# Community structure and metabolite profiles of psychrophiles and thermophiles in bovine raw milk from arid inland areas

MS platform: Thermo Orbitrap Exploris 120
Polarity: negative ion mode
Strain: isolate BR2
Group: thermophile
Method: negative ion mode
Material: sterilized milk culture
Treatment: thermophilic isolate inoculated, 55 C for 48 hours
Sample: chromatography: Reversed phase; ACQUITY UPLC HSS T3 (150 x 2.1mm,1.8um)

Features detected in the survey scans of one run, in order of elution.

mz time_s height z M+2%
194.9005 344 2.6e4 - -
773.2973 344 9.8e4 1 31
393.1049 344 8.7e4 1 -
755.2869 344 7.8e4 1 -
395.1541 344 5.0e4 - -
507.3555 344 3.4e4 - -
483.0490 344 3.2e4 - -
316.7799 344 2.8e4 - -
112.0520 344 2.8e4 - -
411.3852 344 2.3e4 - -
269.0286 345 4.3e4 - -
693.4745 345 3.7e4 - -
100.9358 345 3.3e4 - -
127.8977 345 2.1e4 - -
515.2187 345 1.9e4 - -
166.9991 345 1.8e4 - -
238.9134 345 1.2e5 - -
237.9172 345 3.9e4 - -
639.0026 345 3.3e4 - -
614.1459 345 3.1e4 - -
138.9711 345 2.8e4 - -
528.1842 345 2.5e4 - -
138.8905 345 2.0e4 - -
799.3673 345 3.2e4 - -
196.8538 345 1.8e4 - -
277.1818 345 1.7e4 - -
281.2131 346 1.3e5 1 -
409.2034 346 3.6e4 - -
154.9478 346 3.1e4 - -
185.0824 346 2.2e4 - -
709.1640 346 2.1e4 - -
182.0100 346 2.0e4 - -
437.2227 346 1.4e5 1 -
327.1647 346 5.3e4 - -
815.4365 346 2.3e4 - -
635.1535 346 1.9e4 - -
545.1046 346 1.9e4 - -
327.2553 346 3.8e4 - -
561.0253 346 3.6e4 - -
313.1819 346 2.2e4 - -
